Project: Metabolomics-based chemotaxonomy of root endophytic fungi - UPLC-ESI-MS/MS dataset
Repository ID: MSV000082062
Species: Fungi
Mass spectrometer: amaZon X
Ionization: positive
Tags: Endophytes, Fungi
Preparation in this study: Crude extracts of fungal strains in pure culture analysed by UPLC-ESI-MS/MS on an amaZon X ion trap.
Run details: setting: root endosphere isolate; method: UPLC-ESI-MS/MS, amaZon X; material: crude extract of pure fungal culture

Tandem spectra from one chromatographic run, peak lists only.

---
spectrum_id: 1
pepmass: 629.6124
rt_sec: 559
mass_to_charge: [611.254, 612.209, 275.093, 524.239, 292.086, 496.310, 274.056, 601.316, 425.241, 613.259, 356.161, 338.217, 614.274, 293.052, 497.211, 594.196, 316.052, 542.231]
abundance: [1000, 961, 490, 388, 320, 175, 167, 166, 133, 129, 127, 124, 73, 73, 71, 68, 65, 64]

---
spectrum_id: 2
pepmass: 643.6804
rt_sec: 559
mass_to_charge: [625.237, 626.226, 599.268, 288.054, 306.051, 600.263, 627.192, 482.200, 338.214, 494.295, 425.213, 538.264, 615.216, 483.246, 226.229, 289.048, 356.168, 443.251]
abundance: [1000, 352, 298, 152, 96, 93, 50, 49, 49, 40, 34, 34, 33, 30, 29, 25, 23, 23]

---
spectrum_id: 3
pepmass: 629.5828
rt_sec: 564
mass_to_charge: [611.241, 612.254, 524.274, 292.078, 275.054, 613.235, 601.265, 425.294, 338.198, 356.200, 274.026, 496.149, 497.303, 257.051, 276.055, 316.008, 542.283, 310.240]
abundance: [1000, 717, 343, 342, 294, 258, 180, 154, 143, 116, 111, 103, 78, 56, 53, 52, 52, 51]

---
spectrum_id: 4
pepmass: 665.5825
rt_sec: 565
mass_to_charge: [534.260, 516.239, 535.247, 621.239, 360.160, 560.210, 517.268, 328.064, 197.044, 443.230, 437.218, 504.204, 335.071, 647.204, 637.276, 561.182, 536.244, 505.220]
abundance: [1000, 320, 306, 170, 155, 134, 98, 93, 84, 79, 66, 62, 57, 55, 50, 48, 42, 41]

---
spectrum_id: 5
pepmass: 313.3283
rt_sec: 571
mass_to_charge: [267.138, 227.169, 295.130, 228.159, 253.165, 277.131, 231.161, 257.144, 211.108, 225.130, 268.188, 243.102, 171.106, 213.138, 229.135, 187.122, 239.061, 173.154]
abundance: [1000, 701, 651, 299, 287, 261, 243, 235, 210, 199, 199, 182, 180, 177, 125, 115, 112, 110]

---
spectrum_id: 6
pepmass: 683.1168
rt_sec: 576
mass_to_charge: [353.159, 313.213, 354.167, 314.214, 663.291, 331.233, 518.207, 407.464]
abundance: [1000, 160, 132, 53, 32, 31, 26, 23]

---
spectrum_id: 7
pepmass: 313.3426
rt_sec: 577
mass_to_charge: [267.170, 227.183, 295.142, 228.186, 253.141, 211.146, 277.185, 268.160, 257.105, 213.144, 229.130, 225.170, 197.131, 231.132, 239.136, 187.216, 171.113, 185.174]
abundance: [1000, 587, 502, 342, 312, 248, 223, 211, 210, 188, 174, 170, 170, 169, 142, 126, 124, 119]

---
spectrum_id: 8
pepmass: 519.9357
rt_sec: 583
mass_to_charge: [502.286, 184.051, 365.170, 503.292, 501.314, 366.155, 364.095, 315.106, 500.102, 313.259, 386.165, 384.078, 190.922, 432.293, 431.196, 443.225, 387.000, 422.165]
abundance: [1000, 710, 371, 265, 195, 123, 122, 101, 100, 99, 92, 88, 83, 81, 79, 70, 67, 66]

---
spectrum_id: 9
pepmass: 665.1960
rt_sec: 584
mass_to_charge: [534.249, 516.245, 535.227, 621.251, 313.173, 647.286, 646.255, 560.185, 335.091, 328.045, 517.276, 360.135, 504.219, 443.195, 648.282, 498.192, 499.209, 332.180]
abundance: [1000, 451, 425, 270, 266, 262, 237, 186, 185, 160, 134, 129, 128, 119, 110, 93, 84, 76]

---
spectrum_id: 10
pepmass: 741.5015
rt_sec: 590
mass_to_charge: [677.031, 659.085, 677.990, 660.082, 411.140, 493.058, 429.137, 676.435, 494.048, 233.127]
abundance: [1000, 385, 315, 220, 90, 86, 68, 36, 30, 22]

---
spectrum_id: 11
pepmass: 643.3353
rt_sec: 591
mass_to_charge: [625.239, 626.214, 599.270, 288.052, 306.035, 615.228, 624.319, 600.233, 425.267, 365.046, 482.283, 494.254, 538.160, 338.145, 627.175, 289.001, 596.229, 310.216]
abundance: [1000, 350, 256, 183, 94, 78, 75, 73, 64, 52, 51, 49, 41, 39, 37, 36, 34, 31]

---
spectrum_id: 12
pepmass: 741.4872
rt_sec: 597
mass_to_charge: [677.043, 659.082, 678.020, 660.054, 493.035, 411.177, 429.193, 493.996, 723.359, 676.303, 233.115, 430.168, 675.852]
abundance: [1000, 410, 261, 225, 95, 76, 56, 42, 34, 33, 26, 24, 24]

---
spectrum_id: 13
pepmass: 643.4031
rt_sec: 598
mass_to_charge: [625.256, 626.257, 599.279, 292.071, 627.242, 352.214, 306.047, 275.087, 370.173, 288.055, 615.324, 600.213, 324.224, 274.091, 538.210, 494.253, 209.261, 556.255]
abundance: [1000, 616, 245, 133, 126, 122, 108, 96, 95, 92, 69, 68, 67, 59, 51, 50, 46, 44]

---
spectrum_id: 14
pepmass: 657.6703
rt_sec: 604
mass_to_charge: [639.245, 640.236, 613.271, 614.289, 306.068, 288.020, 641.243, 629.300, 352.169, 496.222, 324.174, 283.058, 612.165, 508.151, 439.275, 630.256]
abundance: [1000, 354, 199, 116, 112, 96, 69, 54, 53, 40, 34, 31, 30, 26, 22, 20]

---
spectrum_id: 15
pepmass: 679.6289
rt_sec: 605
mass_to_charge: [548.272, 549.257, 530.247, 457.225, 635.275, 574.230, 518.230, 550.244, 513.189, 661.208, 349.038, 562.210, 651.261, 458.188, 531.236, 575.172, 660.050, 451.382]
abundance: [1000, 334, 115, 111, 99, 95, 81, 60, 53, 42, 36, 34, 31, 30, 28, 26, 24, 23]

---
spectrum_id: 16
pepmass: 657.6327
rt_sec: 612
mass_to_charge: [639.255, 640.218, 613.269, 641.341, 288.014, 638.319, 629.240, 598.262, 614.270, 642.207, 497.352, 612.205, 306.024, 578.268, 647.738, 455.273, 579.285, 594.004]
abundance: [1000, 327, 286, 154, 145, 128, 92, 91, 90, 77, 75, 72, 70, 65, 55, 54, 50, 48]

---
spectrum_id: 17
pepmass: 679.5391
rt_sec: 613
mass_to_charge: [599.361, 660.297, 548.265, 661.237, 600.309, 601.248, 549.328, 635.325, 402.670, 620.196, 621.268, 574.259, 663.244, 350.158, 581.229, 369.397, 402.295, 597.113]
abundance: [1000, 545, 481, 418, 350, 269, 202, 170, 162, 161, 149, 121, 119, 111, 108, 107, 105, 102]

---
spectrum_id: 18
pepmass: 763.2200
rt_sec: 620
mass_to_charge: [483.225, 651.295, 699.047, 652.240, 485.185, 560.303, 484.182, 719.267, 743.319, 699.985, 745.187, 647.336, 634.276, 560.907, 684.228, 498.397, 665.372, 731.438]
abundance: [1000, 704, 693, 371, 288, 191, 185, 184, 133, 129, 128, 93, 88, 83, 78, 76, 76, 74]

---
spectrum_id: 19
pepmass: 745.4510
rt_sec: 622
mass_to_charge: [683.041, 726.500, 369.209, 725.374, 680.025, 383.167, 602.470, 728.180, 722.723, 613.185, 466.952, 464.988, 727.382, 619.087, 713.231, 685.268, 679.039, 699.420]
abundance: [1000, 944, 912, 852, 731, 724, 692, 581, 530, 530, 447, 423, 420, 417, 398, 364, 360, 360]

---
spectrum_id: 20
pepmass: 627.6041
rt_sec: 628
mass_to_charge: [583.295, 290.057, 599.275, 272.021, 494.256, 609.219, 338.148, 584.260, 226.219, 538.258, 356.208, 611.331, 610.283, 365.168, 310.093, 273.051, 209.169, 600.317]
abundance: [1000, 671, 418, 401, 338, 314, 306, 301, 275, 228, 191, 158, 152, 146, 134, 118, 105, 100]

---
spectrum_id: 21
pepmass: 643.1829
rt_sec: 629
mass_to_charge: [625.219, 365.091, 485.102, 435.189, 349.125, 599.240, 626.176, 288.083, 306.083, 600.253, 299.136, 486.143, 436.186, 350.154, 623.249, 487.134, 366.106, 598.209]
abundance: [1000, 381, 370, 332, 329, 291, 252, 148, 115, 100, 96, 81, 71, 70, 66, 64, 63, 61]

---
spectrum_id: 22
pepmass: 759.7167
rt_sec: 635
mass_to_charge: [383.162, 455.173, 645.195, 441.151, 384.187, 269.077, 369.159, 659.214, 646.161, 456.168, 627.178, 741.266, 527.212, 513.131, 327.072, 660.153, 341.089, 442.205]
abundance: [1000, 692, 593, 515, 280, 237, 227, 214, 156, 121, 108, 89, 77, 74, 70, 67, 63, 62]

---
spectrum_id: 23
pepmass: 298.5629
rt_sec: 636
mass_to_charge: [239.022, 282.273, 270.239, 268.208, 281.241, 271.053, 183.053, 283.959, 277.053]
abundance: [1000, 861, 837, 392, 334, 290, 193, 186, 170]

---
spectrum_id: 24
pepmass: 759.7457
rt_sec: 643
mass_to_charge: [369.161, 645.201, 383.196, 441.191, 741.334, 455.117, 739.372, 697.034, 269.129, 742.300, 646.250, 341.106, 255.070, 740.248, 696.300, 327.155, 370.170, 456.175]
abundance: [1000, 892, 873, 478, 356, 340, 314, 294, 261, 243, 209, 190, 172, 171, 166, 156, 134, 120]

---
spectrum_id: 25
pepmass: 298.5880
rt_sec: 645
mass_to_charge: [279.060, 183.107, 281.240, 279.188, 261.142, 196.897, 265.059, 211.053, 195.053, 267.970, 186.927, 264.053, 184.020, 205.959, 254.959, 135.022, 163.115, 269.272]
abundance: [1000, 659, 152, 151, 145, 134, 113, 113, 89, 87, 69, 65, 61, 61, 55, 43, 43, 33]

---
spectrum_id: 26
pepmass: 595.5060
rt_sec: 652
mass_to_charge: [509.215, 469.218, 331.157, 510.177, 439.100, 375.136, 243.111, 470.269, 347.110, 287.070, 483.081, 315.137, 523.199, 441.947, 271.096, 402.297, 214.991, 259.072]
abundance: [1000, 742, 290, 284, 259, 234, 230, 182, 136, 109, 108, 103, 102, 74, 73, 69, 67, 65]

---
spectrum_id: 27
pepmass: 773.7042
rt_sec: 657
mass_to_charge: [455.208, 383.170, 659.222, 456.193, 660.239, 384.230, 269.112, 527.176, 755.253, 341.139, 425.205, 641.325, 457.218, 342.113, 661.143, 642.228, 756.381, 413.187]
abundance: [1000, 806, 498, 176, 152, 151, 137, 115, 104, 73, 71, 68, 50, 50, 43, 36, 36, 35]

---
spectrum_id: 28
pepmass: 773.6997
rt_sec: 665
mass_to_charge: [383.162, 455.173, 659.225, 269.090, 384.184, 660.191, 456.199, 527.171, 641.273, 755.303, 341.118, 425.175, 413.137, 485.199, 593.219, 457.180, 385.191, 545.146]
abundance: [1000, 595, 441, 193, 186, 157, 136, 116, 85, 71, 60, 47, 46, 36, 32, 27, 27, 27]

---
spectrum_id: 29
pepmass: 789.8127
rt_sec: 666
mass_to_charge: [717.250, 607.364, 787.508, 770.239, 441.137, 771.270, 716.198, 369.070, 773.589, 785.567, 605.349, 783.503, 769.329, 715.284, 665.118, 709.380, 297.078, 689.211]
abundance: [1000, 843, 832, 777, 761, 711, 653, 631, 576, 539, 528, 507, 466, 449, 445, 368, 367, 344]

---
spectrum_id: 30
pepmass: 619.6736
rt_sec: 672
mass_to_charge: [499.327, 500.335, 539.297, 501.332, 540.431, 455.332]
abundance: [1000, 263, 102, 45, 33, 25]

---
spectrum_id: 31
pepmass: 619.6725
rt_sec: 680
mass_to_charge: [499.308, 500.343, 539.294, 501.342, 540.272, 455.283, 238.965]
abundance: [1000, 252, 106, 50, 43, 37, 24]

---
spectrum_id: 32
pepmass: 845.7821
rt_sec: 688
mass_to_charge: [369.167, 427.103, 807.501, 441.140, 745.303, 731.268, 827.393, 427.305, 825.416, 355.070, 513.111, 563.130, 813.554, 732.341, 428.111, 442.152, 799.578, 826.707]
abundance: [1000, 643, 486, 478, 465, 423, 416, 298, 289, 273, 215, 195, 194, 189, 185, 183, 174, 171]

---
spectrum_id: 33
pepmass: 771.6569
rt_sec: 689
mass_to_charge: [455.178, 453.175, 641.241, 657.216, 381.157, 456.189, 640.288, 454.138, 753.252, 613.172, 383.170, 642.246, 267.038, 525.205, 527.078, 341.152, 658.268, 659.245]
abundance: [1000, 888, 337, 290, 283, 217, 212, 161, 158, 148, 131, 118, 108, 105, 86, 86, 75, 66]

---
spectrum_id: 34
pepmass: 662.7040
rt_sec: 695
mass_to_charge: [549.225, 336.124, 449.175, 550.215, 337.135, 354.185, 218.102, 543.257, 450.238, 449.357, 551.189, 236.161, 467.260, 544.290, 338.071]
abundance: [1000, 823, 286, 181, 151, 122, 100, 75, 71, 38, 37, 31, 22, 20, 20]

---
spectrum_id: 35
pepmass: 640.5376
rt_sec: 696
mass_to_charge: [196.117, 214.099, 527.223, 427.243, 528.155, 621.431, 185.926, 612.288, 197.091, 459.146, 528.332, 445.003, 526.813, 539.188, 428.251, 622.361, 615.022, 187.136]
abundance: [1000, 552, 397, 263, 134, 117, 116, 105, 83, 75, 75, 68, 67, 55, 49, 47, 42, 42]

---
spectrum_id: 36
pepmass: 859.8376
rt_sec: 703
mass_to_charge: [441.202, 369.164, 745.280, 427.134, 841.356, 383.143, 455.157, 442.231, 759.313, 269.070, 842.400, 370.167, 746.332, 513.115, 747.368, 727.329, 355.083, 428.129]
abundance: [1000, 761, 353, 304, 266, 250, 246, 240, 131, 104, 95, 82, 82, 76, 72, 71, 67, 66]

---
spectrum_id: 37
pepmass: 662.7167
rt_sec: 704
mass_to_charge: [549.272, 543.375, 336.166, 544.310, 550.245, 449.213, 337.160, 218.087, 551.235, 639.208, 354.119, 333.084, 607.403, 438.181, 495.183, 631.203, 338.016, 481.178]
abundance: [1000, 810, 729, 260, 258, 207, 174, 151, 126, 113, 113, 109, 99, 69, 62, 59, 54, 54]

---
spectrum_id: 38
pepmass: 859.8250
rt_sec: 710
mass_to_charge: [441.174, 369.156, 427.181, 383.179, 745.264, 442.202, 841.342, 455.194, 513.135, 759.264, 746.303, 269.135, 355.154, 370.167, 428.210, 842.387, 727.268, 411.202]
abundance: [1000, 595, 496, 396, 310, 267, 201, 144, 130, 121, 118, 118, 115, 107, 101, 84, 83, 63]

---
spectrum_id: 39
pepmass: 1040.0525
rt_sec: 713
mass_to_charge: [1021.643, 756.405, 1022.578, 641.368, 908.516, 757.398, 726.436, 623.406, 738.439, 625.338, 595.327, 708.367, 558.329, 624.402, 1004.556, 795.421, 482.308, 727.390]
abundance: [1000, 982, 458, 395, 317, 312, 247, 236, 194, 173, 163, 140, 125, 90, 89, 81, 78, 76]

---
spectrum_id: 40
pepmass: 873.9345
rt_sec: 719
mass_to_charge: [441.174, 383.181, 455.194, 759.332, 369.181, 442.174, 855.366, 456.196, 384.217, 773.356, 760.311, 445.172, 269.114, 856.344, 527.146, 513.191, 485.200, 627.228]
abundance: [1000, 712, 363, 304, 229, 219, 200, 192, 123, 121, 115, 101, 91, 74, 72, 72, 70, 59]

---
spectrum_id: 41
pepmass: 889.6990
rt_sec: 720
mass_to_charge: [745.273, 775.266, 746.295, 457.139, 880.345, 871.326, 880.795, 776.264, 399.195, 643.209, 818.058, 471.219, 861.827, 817.733, 458.103, 789.281, 883.418, 872.248]
abundance: [1000, 721, 493, 373, 344, 294, 237, 219, 201, 155, 152, 146, 146, 132, 128, 126, 124, 120]

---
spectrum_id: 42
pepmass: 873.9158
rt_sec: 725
mass_to_charge: [441.173, 455.198, 383.199, 759.329, 369.191, 442.173, 456.181, 760.322, 855.444, 269.078, 384.183, 513.204, 527.227, 627.232, 741.290, 370.183, 773.348, 856.296]
abundance: [1000, 917, 789, 646, 502, 298, 294, 260, 258, 206, 171, 161, 129, 118, 107, 99, 97, 93]

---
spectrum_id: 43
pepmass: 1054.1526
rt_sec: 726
mass_to_charge: [1035.582, 770.367, 641.364, 1036.587, 623.320, 740.440, 752.363, 922.450, 771.473, 741.350, 722.400, 558.309, 639.290, 642.421, 624.331, 609.367, 753.367, 605.356]
abundance: [1000, 955, 893, 439, 419, 317, 302, 288, 213, 211, 209, 207, 175, 153, 125, 123, 113, 109]

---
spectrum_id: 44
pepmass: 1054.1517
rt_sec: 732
mass_to_charge: [1035.611, 770.398, 641.378, 623.377, 1036.554, 752.424, 740.441, 922.459, 609.363, 771.388, 642.369, 722.458, 558.326, 741.432, 624.351, 639.275, 753.346, 923.503]
abundance: [1000, 922, 844, 631, 365, 310, 308, 275, 237, 233, 220, 216, 209, 123, 117, 114, 109, 97]

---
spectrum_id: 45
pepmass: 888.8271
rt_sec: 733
mass_to_charge: [455.221, 773.321, 527.223, 456.176, 774.315, 641.282, 383.182, 509.171, 755.340, 869.379, 528.199, 775.309, 529.202, 457.267, 756.298, 870.369, 642.217, 510.250]
abundance: [1000, 429, 247, 178, 175, 136, 117, 111, 98, 83, 68, 59, 52, 36, 34, 34, 33, 31]

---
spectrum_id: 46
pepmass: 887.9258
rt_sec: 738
mass_to_charge: [455.206, 383.179, 773.334, 456.183, 869.395, 452.182, 527.248, 774.282, 269.120, 384.198, 641.292, 755.357, 870.345, 485.234, 453.253, 469.160, 457.193, 775.333]
abundance: [1000, 694, 353, 333, 168, 145, 133, 131, 110, 106, 65, 64, 58, 57, 48, 44, 35, 34]

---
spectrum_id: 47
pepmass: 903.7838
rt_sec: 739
mass_to_charge: [789.353, 894.323, 471.149, 893.864, 894.811, 893.375, 885.416, 790.323, 895.315, 399.152, 759.308, 791.269, 886.382, 771.311, 760.362, 887.388, 472.219, 400.152]
abundance: [1000, 741, 665, 661, 562, 506, 417, 375, 365, 277, 180, 149, 145, 100, 99, 99, 93, 81]

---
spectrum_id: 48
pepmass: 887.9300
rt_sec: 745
mass_to_charge: [455.207, 383.168, 773.300, 456.170, 774.317, 527.154, 869.388, 452.167, 269.114, 641.213, 384.220, 755.282, 485.184, 870.380, 528.275, 642.174, 425.216, 457.209]
abundance: [1000, 596, 297, 226, 145, 126, 124, 93, 92, 84, 79, 59, 48, 47, 45, 33, 29, 29]

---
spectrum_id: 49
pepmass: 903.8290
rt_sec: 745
mass_to_charge: [789.336, 885.349, 759.271, 471.191, 871.434, 760.288, 399.107, 872.415, 771.281, 452.234, 801.252, 886.358, 790.176, 601.147, 466.201, 787.169, 472.108, 401.086]
abundance: [1000, 958, 780, 551, 358, 327, 292, 257, 226, 219, 211, 203, 198, 156, 140, 136, 135, 124]

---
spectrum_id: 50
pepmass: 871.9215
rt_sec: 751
mass_to_charge: [383.199, 455.192, 441.171, 439.148, 757.288, 759.348, 369.170, 741.330, 853.404, 453.147, 367.141, 381.125, 627.223, 456.162, 384.201, 758.386, 854.324, 739.261]
abundance: [1000, 896, 744, 705, 443, 419, 268, 262, 253, 239, 185, 181, 149, 145, 128, 128, 123, 107]

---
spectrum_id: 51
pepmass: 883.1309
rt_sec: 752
mass_to_charge: [469.156, 468.799, 354.965, 343.213, 685.116, 829.292, 451.157, 487.101, 570.993, 381.145, 355.145, 453.083, 753.262, 503.086, 827.166, 342.729, 468.120, 619.102]
abundance: [1000, 106, 89, 72, 71, 67, 63, 53, 51, 48, 47, 45, 45, 45, 43, 43, 41, 41]

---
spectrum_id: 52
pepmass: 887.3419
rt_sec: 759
mass_to_charge: [455.196, 381.191, 456.186, 755.330, 771.281, 727.258, 867.420, 383.176, 641.212, 454.202, 525.156, 756.258, 773.328, 382.139, 483.122, 772.319, 267.107, 728.324]
abundance: [1000, 492, 181, 165, 164, 102, 93, 83, 77, 70, 66, 62, 58, 57, 54, 50, 42, 39]

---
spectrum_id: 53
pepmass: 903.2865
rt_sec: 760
mass_to_charge: [757.323, 471.170, 787.283, 758.320, 397.154, 883.349, 885.376, 743.323, 717.331, 771.287, 884.364, 789.337, 829.318, 651.170, 759.349, 788.347, 891.801, 772.312]
abundance: [1000, 547, 385, 343, 340, 309, 221, 192, 189, 186, 180, 178, 158, 138, 128, 120, 90, 87]

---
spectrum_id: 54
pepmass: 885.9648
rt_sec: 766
mass_to_charge: [453.170, 383.176, 455.207, 755.286, 867.354, 454.160, 771.301, 727.206, 381.155, 773.308, 868.379, 456.170, 384.116, 756.430, 269.098, 527.177, 641.138, 639.145]
abundance: [1000, 790, 421, 307, 288, 248, 246, 181, 179, 166, 142, 132, 126, 107, 107, 95, 81, 69]

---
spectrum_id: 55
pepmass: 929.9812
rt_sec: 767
mass_to_charge: [497.214, 425.204, 455.190, 311.119, 498.179, 815.351, 911.383, 426.215, 383.179, 912.388, 456.142, 527.163, 816.370, 641.209, 569.191, 467.258, 755.196, 683.252]
abundance: [1000, 930, 440, 330, 309, 269, 235, 158, 157, 126, 119, 98, 88, 80, 77, 63, 46, 44]

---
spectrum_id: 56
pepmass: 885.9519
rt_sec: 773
mass_to_charge: [455.201, 453.190, 383.199, 381.199, 771.338, 773.340, 755.317, 727.292, 641.245, 867.416, 456.205, 454.212, 753.301, 527.210, 868.371, 525.148, 756.357, 639.166]
abundance: [1000, 538, 506, 402, 256, 240, 234, 185, 169, 139, 138, 131, 110, 107, 94, 91, 82, 80]

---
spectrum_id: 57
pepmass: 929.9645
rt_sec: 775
mass_to_charge: [497.212, 425.179, 455.174, 311.113, 498.194, 815.290, 911.398, 383.144, 912.369, 456.219, 816.361, 527.211, 426.162, 569.187, 641.157, 467.158, 499.188, 913.409]
abundance: [1000, 598, 308, 252, 212, 181, 143, 125, 108, 94, 91, 90, 75, 66, 48, 39, 38, 34]

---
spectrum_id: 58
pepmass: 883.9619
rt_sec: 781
mass_to_charge: [453.187, 381.196, 753.275, 454.186, 725.261, 639.227, 865.391, 754.290, 726.315, 382.167, 525.150, 771.281, 866.355, 267.097, 423.211, 483.192, 455.182, 755.377]
abundance: [1000, 819, 350, 305, 262, 192, 161, 150, 138, 137, 118, 106, 98, 97, 63, 59, 52, 50]

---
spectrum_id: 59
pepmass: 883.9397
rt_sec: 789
mass_to_charge: [453.194, 381.177, 771.307, 455.173, 753.306, 725.237, 639.241, 755.329, 454.178, 865.331, 867.397, 773.332, 525.179, 469.165, 727.264, 754.275, 382.150, 383.161]
abundance: [1000, 779, 501, 398, 331, 240, 188, 186, 147, 146, 132, 116, 114, 111, 105, 102, 102, 101]

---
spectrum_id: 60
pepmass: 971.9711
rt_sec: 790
mass_to_charge: [497.185, 425.206, 498.204, 311.137, 953.437, 426.193, 954.434, 569.176, 683.252, 467.208, 797.305, 499.177, 527.156, 570.203, 955.439, 312.127, 684.248]
abundance: [1000, 533, 254, 208, 195, 122, 100, 87, 86, 77, 45, 36, 35, 33, 25, 23, 21]

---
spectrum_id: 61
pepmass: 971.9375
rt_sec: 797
mass_to_charge: [497.163, 425.209, 498.162, 311.108, 953.432, 683.202, 569.263, 954.410, 426.178, 467.109, 539.176, 499.128, 553.209, 797.372, 527.171, 495.208, 570.195, 684.230]
abundance: [1000, 525, 265, 207, 162, 117, 101, 83, 66, 58, 38, 34, 33, 32, 31, 30, 29, 23]

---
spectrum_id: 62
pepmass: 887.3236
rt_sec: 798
mass_to_charge: [455.195, 383.186, 773.320, 453.173, 456.236, 381.140, 883.407, 384.176, 641.224, 454.198, 771.281, 527.176, 869.353, 755.285, 269.099, 774.322, 756.316, 867.381]
abundance: [1000, 538, 309, 208, 192, 177, 95, 94, 91, 90, 89, 88, 87, 82, 79, 74, 50, 43]

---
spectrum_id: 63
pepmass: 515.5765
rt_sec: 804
mass_to_charge: [435.299, 395.352, 436.384, 497.124, 437.423, 498.124, 422.481, 401.310, 296.171, 240.242, 257.157, 499.119, 337.175, 496.306, 494.240, 396.318, 349.134, 307.231]
abundance: [1000, 368, 351, 237, 143, 129, 102, 72, 62, 60, 57, 57, 55, 54, 52, 50, 48, 47]

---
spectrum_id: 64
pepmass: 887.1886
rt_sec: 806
mass_to_charge: [455.203, 881.616, 383.151, 882.588, 453.201, 381.188, 773.365, 456.193, 883.564, 869.441, 527.180, 755.248, 454.193, 774.301, 867.353, 384.188, 771.306, 870.446]
abundance: [1000, 751, 526, 317, 258, 220, 196, 157, 145, 107, 96, 94, 90, 87, 77, 76, 75, 68]

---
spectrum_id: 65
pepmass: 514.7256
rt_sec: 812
mass_to_charge: [423.473, 240.275, 435.272, 241.261, 268.252, 467.212, 256.318, 425.031, 395.293, 319.312, 369.422, 497.045, 257.302]
abundance: [1000, 616, 176, 167, 48, 33, 30, 25, 25, 21, 21, 21, 21]

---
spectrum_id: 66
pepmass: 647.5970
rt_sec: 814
mass_to_charge: [527.393, 441.270, 591.310, 385.225, 528.387, 442.372, 347.192, 603.230, 329.164, 599.438, 645.323, 592.287, 629.196, 469.221, 386.330, 643.245, 601.326, 291.050]
abundance: [1000, 988, 412, 319, 303, 234, 221, 178, 174, 173, 155, 155, 142, 140, 132, 121, 113, 110]

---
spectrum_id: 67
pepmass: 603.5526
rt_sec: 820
mass_to_charge: [483.348, 484.333, 523.330, 524.322, 499.311, 265.071, 485.261]
abundance: [1000, 303, 221, 55, 31, 27, 26]

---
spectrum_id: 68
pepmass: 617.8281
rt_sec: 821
mass_to_charge: [537.285, 499.277, 536.263, 483.272, 538.197, 573.476, 574.217, 500.371, 232.053, 598.095, 394.166, 599.350, 439.370, 539.372, 607.304, 525.084, 544.275, 504.491]
abundance: [1000, 952, 821, 380, 352, 257, 211, 208, 167, 151, 145, 145, 143, 133, 130, 119, 114, 112]

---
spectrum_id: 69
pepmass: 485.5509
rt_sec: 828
mass_to_charge: [445.228, 441.380, 374.960, 255.020, 256.150, 450.299, 466.384, 461.522, 387.147, 429.266, 415.029, 356.272, 357.210, 242.116, 483.209, 440.181, 427.312, 293.053]
abundance: [1000, 985, 980, 875, 792, 752, 667, 627, 623, 604, 546, 538, 519, 466, 426, 422, 398, 394]

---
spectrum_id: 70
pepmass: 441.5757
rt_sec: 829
mass_to_charge: [233.149, 422.370, 287.162, 133.087, 215.131, 423.446, 217.138, 285.187, 261.219, 191.091, 423.281, 189.120, 175.127, 424.364, 187.176, 135.055, 303.164, 159.083]
abundance: [1000, 669, 591, 574, 490, 483, 430, 398, 390, 388, 368, 340, 335, 322, 291, 290, 278, 272]

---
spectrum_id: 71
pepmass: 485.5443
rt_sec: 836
mass_to_charge: [445.237, 466.349, 476.321, 474.751, 311.383, 464.948, 311.041, 256.250, 330.147, 270.048, 315.067, 427.286, 372.191, 468.181, 476.807, 429.261, 344.127, 405.053]
abundance: [1000, 324, 214, 211, 198, 182, 170, 164, 152, 134, 132, 119, 119, 118, 113, 113, 106, 103]

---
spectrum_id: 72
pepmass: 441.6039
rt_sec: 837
mass_to_charge: [423.329, 424.247, 189.109, 301.215, 215.073, 397.124, 405.313, 421.334, 260.967, 425.359, 203.117, 424.478, 389.147, 379.092, 217.175, 191.124, 422.276, 245.240]
abundance: [1000, 456, 429, 393, 389, 295, 283, 232, 216, 207, 206, 199, 195, 169, 168, 160, 158, 143]

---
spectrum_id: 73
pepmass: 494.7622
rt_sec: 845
mass_to_charge: [270.322, 477.164, 298.306, 478.269, 274.178, 381.195, 361.118, 462.185, 265.213, 449.158, 451.360, 261.117, 354.239, 435.272, 453.965, 461.133, 405.237, 466.491]
abundance: [1000, 166, 94, 85, 82, 71, 64, 62, 55, 54, 52, 51, 49, 48, 46, 43, 39, 39]

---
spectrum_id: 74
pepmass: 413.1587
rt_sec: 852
mass_to_charge: [301.092, 302.041, 170.938, 396.318, 190.080, 393.469, 395.412, 240.054, 394.347, 394.139, 347.138, 327.099, 323.119, 193.022, 284.133, 295.305, 188.983, 192.022]
abundance: [1000, 126, 116, 113, 92, 91, 85, 80, 45, 40, 39, 38, 31, 30, 29, 27, 25, 25]
